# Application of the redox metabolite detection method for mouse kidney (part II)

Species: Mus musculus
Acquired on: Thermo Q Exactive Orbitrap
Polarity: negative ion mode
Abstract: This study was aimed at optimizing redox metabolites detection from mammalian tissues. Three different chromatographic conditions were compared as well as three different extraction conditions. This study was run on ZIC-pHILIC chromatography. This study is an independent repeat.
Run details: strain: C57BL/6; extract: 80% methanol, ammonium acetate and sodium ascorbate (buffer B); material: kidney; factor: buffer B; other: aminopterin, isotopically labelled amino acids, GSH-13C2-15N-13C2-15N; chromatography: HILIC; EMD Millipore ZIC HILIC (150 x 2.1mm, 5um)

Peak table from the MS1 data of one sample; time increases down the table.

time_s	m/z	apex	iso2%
585	156.030	1.4e5	-
585	169.087	1.1e5	-
585	347.086	9.0e4	-
585	468.130	8.2e4	-
585	318.023	7.9e4	-
585	384.088	7.6e4	-
585	143.035	6.8e4	-
585	240.045	6.5e4	-
585	110.025	6.2e4	-
585	270.006	6.1e4	-
585	538.103	4.9e4	-
585	612.173	4.8e4	-
585	580.047	4.7e4	-
585	252.004	4.7e4	-
585	297.153	4.6e4	-
587	116.047	3.0e5	-
587	154.027	9.5e4	-
587	323.047	8.6e4	-
587	313.974	7.3e4	-
587	351.094	7.3e4	-
587	218.067	7.0e4	-
587	424.033	6.0e4	-
587	634.155	5.6e4	-
587	301.053	5.1e4	-
587	262.982	5.0e4	-
587	169.123	4.9e4	-
587	220.147	4.7e4	-
588	369.069	4.0e5	-
588	397.115	3.2e5	-
588	318.060	1.2e5	-
588	99.045	9.0e4	-
588	283.105	6.3e4	-
588	410.099	5.6e4	-
588	339.200	5.3e4	-
588	248.518	5.3e4	-
588	382.551	4.9e4	-
590	194.013	2.0e5	-
590	95.962	9.2e4	-
590	169.986	7.3e4	-
590	88.988	6.8e4	-
590	288.053	6.4e4	-
590	321.058	5.5e4	-
590	530.152	4.9e4	-
591	122.985	3.5e5	-
591	559.069	2.4e5	-
591	152.012	2.4e5	-
591	278.529	1.9e5	-
591	337.079	1.5e5	-
591	339.076	1.3e5	-
591	168.043	1.2e5	-
591	167.035	1.1e5	-
591	269.089	6.2e4	-
591	280.036	5.7e4	-
591	100.040	5.5e4	-
591	204.051	5.1e4	-
591	304.115	4.8e4	-
593	304.068	3.9e5	-
593	160.062	3.5e5	-
593	386.063	3.4e5	-
593	315.096	2.8e5	-
593	354.073	2.7e5	-
593	207.956	2.5e5	-
593	133.027	2.4e5	-
593	300.049	2.0e5	-
593	320.988	1.6e5	-
593	88.004	1.3e5	-
593	143.976	1.3e5	-
593	408.045	1.2e5	-
593	397.130	1.1e5	-
593	257.126	1.1e5	-
593	160.025	9.0e4	-
593	217.083	8.9e4	-
593	250.093	8.5e4	-
593	343.092	8.2e4	-
593	112.040	7.6e4	-
593	113.061	7.5e4	-
593	135.045	7.3e4	-
593	226.049	7.3e4	-
593	187.098	6.7e4	-
593	272.054	6.6e4	-
593	199.098	6.4e4	-
593	322.983	6.4e4	-
593	122.033	6.2e4	-
593	509.092	6.2e4	-
593	112.999	5.5e4	-
593	476.163	5.3e4	-
593	260.023	5.1e4	-
593	299.113	5.1e4	-
593	305.996	5.0e4	-
593	145.062	4.9e4	-
594	231.955	2.8e5	-
594	174.088	2.9e5	-
594	290.099	2.9e5	-
594	305.047	2.0e5	-
594	131.083	1.8e5	-
594	187.988	1.4e5	-
594	309.032	1.1e5	-
594	194.005	1.1e5	-
594	487.110	8.2e4	-
594	100.934	6.8e4	-
594	99.045	6.1e4	-
594	92.022	5.8e4	-
594	125.965	5.6e4	-
594	353.060	5.1e4	-
594	131.990	4.8e4	-
594	223.134	4.6e4	-
596	326.026	4.1e5	-
596	176.028	8.1e4	-
596	348.008	7.7e4	-
596	274.980	6.8e4	-
596	119.050	6.7e4	-
596	183.103	5.6e4	-
596	303.015	5.4e4	-
597	219.015	3.2e5	-
597	319.044	2.5e5	-
597	365.003	1.4e5	-
597	105.936	1.4e5	-
597	278.052	1.3e5	-
597	212.963	1.1e5	-
597	581.045	9.0e4	-
597	142.999	8.2e4	-
597	294.994	7.3e4	-
597	467.005	6.4e4	-
597	495.101	6.1e4	-
597	318.047	5.0e4	-
597	371.066	4.8e4	-
597	225.062	4.7e4	-
598	343.125	2.5e5	-
598	290.968	1.5e5	-
598	515.139	5.4e4	-
599	71.014	2.2e5	-
599	326.961	1.8e5	-
599	445.052	1.7e5	-
599	402.988	1.6e5	-
599	271.932	1.5e5	-
599	381.045	1.2e5	-
599	401.026	1.1e5	-
599	333.023	1.0e5	-
599	598.037	8.3e4	-
599	239.060	7.7e4	-
599	268.937	6.5e4	-
599	216.135	6.4e4	-
599	478.090	6.2e4	-
599	609.088	5.3e4	-
599	155.071	4.9e4	-
599	232.981	4.8e4	-
600	466.003	2.9e5	-
600	495.043	2.9e5	-
600	158.994	1.2e5	-
600	192.023	1.1e5	-
600	348.909	1.0e5	-
600	620.021	8.5e4	-
600	348.034	8.0e4	-
600	231.015	7.6e4	-
600	103.040	7.1e4	-
600	313.004	6.7e4	-
600	345.024	6.7e4	-
600	226.964	6.2e4	-
600	334.126	5.8e4	-
600	117.015	5.8e4	-
600	336.070	5.7e4	-
600	184.961	5.3e4	-
600	329.732	5.0e4	-
602	176.056	3.5e5	-
602	272.883	3.2e5	-
602	195.906	2.7e5	-
602	448.005	2.5e5	-
602	99.009	2.0e5	-
602	117.929	2.0e5	-
602	211.001	1.8e5	-
602	422.955	1.7e5	-
602	192.911	1.4e5	-
602	114.934	1.1e5	-
602	447.991	1.0e5	-
602	246.955	1.0e5	-
602	74.994	9.5e4	-
602	143.916	9.4e4	-
602	273.883	8.3e4	-
602	372.963	8.0e4	-
602	316.890	7.4e4	-
602	196.903	7.2e4	-
602	364.052	6.8e4	-
602	111.020	5.7e4	-
602	463.969	5.4e4	-
602	212.507	5.3e4	-
602	139.001	5.2e4	-
602	116.035	5.1e4	-
602	341.109	5.1e4	-
602	169.012	5.0e4	-
602	397.996	5.0e4	-
602	290.945	4.8e4	-
604	162.041	2.4e5	-
604	247.049	1.2e5	-
604	144.030	1.2e5	-
604	341.005	1.1e5	-
604	328.981	9.4e4	-
604	117.015	8.5e4	-
604	94.993	8.0e4	-
604	154.087	5.4e4	-
606	251.004	1.8e5	-
606	337.056	8.8e4	-
606	250.007	5.3e4	-
607	428.027	3.1e5	-
607	628.059	2.6e5	-
607	210.029	2.4e5	-
607	345.011	2.2e5	-
607	303.035	2.0e5	-
607	401.007	1.7e5	-
607	280.023	1.1e5	-
607	493.027	9.5e4	-
607	130.023	9.1e4	-
607	268.086	9.0e4	-
607	227.072	7.0e4	-
607	650.041	6.8e4	-
607	230.022	6.3e4	-
607	353.076	5.9e4	-
607	218.104	5.8e4	-
607	358.037	5.4e4	-
607	515.056	5.3e4	-
607	123.009	5.1e4	-
607	122.025	5.0e4	-
607	243.099	4.9e4	-
607	317.028	4.8e4	-
607	339.016	4.6e4	-
608	268.916	9.0e4	-
609	150.020	2.6e5	-
609	185.057	1.8e5	-
609	136.991	1.6e5	-
609	148.531	1.3e5	-
609	613.143	1.1e5	-
609	231.051	1.1e5	-
609	361.018	1.1e5	-
609	366.993	5.4e4	-
609	357.104	4.8e4	-
610	338.990	5.7e4	-
611	324.946	1.7e5	-
611	298.034	6.7e4	-
611	296.087	5.8e4	-
611	342.957	5.5e4	-
611	509.082	5.4e4	-
612	246.968	2.5e5	-
612	351.099	6.7e4	-
612	426.162	4.9e4	-
612	228.958	4.8e4	-
613	317.111	3.6e5	-
613	145.014	2.9e5	-
613	280.104	1.3e5	-
613	240.871	1.0e5	-
613	271.105	7.5e4	-
613	190.973	7.2e4	-
613	390.982	7.1e4	-
613	338.022	6.8e4	-
613	225.049	6.7e4	-
613	160.025	6.4e4	-
613	310.072	6.1e4	-
613	339.093	5.0e4	-
614	258.038	1.1e5	-
615	171.041	7.3e4	-
615	165.060	6.7e4	-
615	275.032	5.4e4	-
615	184.968	5.3e4	-
617	243.028	1.3e5	-
617	228.932	1.0e5	-
617	237.871	7.7e4	-
617	208.935	6.6e4	-
617	259.130	6.6e4	-
619	232.925	1.9e5	-
620	167.997	2.4e5	-
620	122.968	2.3e5	-
620	156.943	2.1e5	-
620	261.029	2.0e5	-
620	173.958	2.0e5	-
620	188.939	1.5e5	-
620	140.978	1.2e5	-
620	258.921	9.9e4	-
620	180.958	7.0e4	-
620	206.950	6.9e4	-
620	238.870	6.4e4	-
620	140.966	6.3e4	-
620	149.097	5.5e4	-
620	229.083	5.3e4	-
620	94.978	4.8e4	-
622	369.022	4.3e5	4
622	154.947	3.1e5	-
622	266.088	2.4e5	-
622	391.004	1.7e5	-
622	174.955	1.6e5	-
622	222.915	1.3e5	-
622	260.999	8.4e4	-
622	204.913	6.6e4	-
622	260.089	6.2e4	-
622	188.020	6.0e4	-
622	298.914	4.9e4	-
622	154.062	4.7e4	-
622	240.020	4.6e4	-
622	412.986	4.6e4	-
623	235.954	9.4e4	-
623	406.903	4.7e4	-
624	173.016	3.9e5	-
624	198.954	9.6e4	-
624	247.031	9.0e4	-
624	177.041	8.6e4	-
624	96.985	6.7e4	-
624	267.073	6.6e4	-
624	276.931	5.6e4	-
624	172.025	5.0e4	-
625	233.078	1.0e5	-
626	103.004	3.5e5	-
626	201.986	1.5e5	-
626	198.986	1.4e5	-
626	267.958	7.9e4	-
626	241.013	7.4e4	-
626	287.136	6.9e4	-
626	510.041	5.9e4	-
626	148.991	4.6e4	-
627	282.065	2.6e5	-
628	236.988	3.9e5	-
628	161.994	2.3e5	-
628	231.028	2.2e5	-
628	163.025	2.1e5	-
628	86.025	2.0e5	-
628	303.013	1.9e5	-
628	304.068	1.6e5	-
628	158.010	1.4e5	-
628	185.020	1.4e5	-
628	276.084	1.3e5	-
628	217.989	1.3e5	-
628	114.020	1.0e5	-
628	381.091	1.0e5	-
628	275.125	9.8e4	-
628	488.059	9.8e4	-
628	235.992	9.1e4	-
628	319.115	7.8e4	-
628	107.934	7.6e4	-
628	314.966	7.5e4	-
628	195.969	7.5e4	-
628	180.004	7.2e4	-
628	235.962	6.0e4	-
628	295.967	5.7e4	-
628	190.036	5.3e4	-
628	263.942	5.2e4	-
628	244.046	5.2e4	-
628	325.078	5.0e4	-
628	347.121	4.8e4	-
630	280.978	1.1e5	-
631	281.031	4.0e5	-
631	133.009	8.0e4	-
631	179.992	5.3e4	-
632	400.990	1.3e5	-
632	379.930	1.0e5	-
632	407.024	7.4e4	-
632	379.033	5.5e4	-
633	174.004	4.0e5	-
633	259.971	3.8e5	-
633	106.023	3.1e5	-
633	112.004	2.4e5	-
633	130.015	2.1e5	-
633	445.018	1.9e5	-
633	358.102	1.7e5	-
633	135.019	1.5e5	-
633	355.016	1.5e5	-
633	136.962	1.4e5	-
633	102.020	1.1e5	-
633	297.956	1.0e5	-
633	363.002	8.8e4	-
633	107.024	8.2e4	-
633	283.070	6.8e4	-
633	223.994	6.7e4	-
633	166.023	6.5e4	-
633	381.985	6.2e4	-
633	170.997	6.0e4	-
633	141.009	5.9e4	-
633	377.922	5.8e4	-
633	185.118	5.7e4	-
633	596.944	5.2e4	-
633	288.997	5.1e4	-
633	373.913	4.8e4	-
633	170.994	4.8e4	-
633	275.936	4.7e4	-
633	384.042	4.7e4	-
635	357.948	3.5e5	-
635	304.008	3.0e5	-
635	271.105	2.2e5	-
635	274.981	2.0e5	-
635	326.989	1.7e5	-
635	152.927	1.7e5	-
635	219.978	1.4e5	-
635	98.974	1.1e5	-
635	437.034	9.4e4	-
635	230.991	9.3e4	-
635	694.924	7.9e4	-
635	369.082	7.4e4	-
635	291.012	7.4e4	-
635	477.907	7.0e4	-
635	498.967	7.0e4	-
635	133.010	6.9e4	-
635	158.925	6.7e4	-
635	198.004	6.7e4	-
635	180.952	6.6e4	-
635	296.963	6.2e4	-
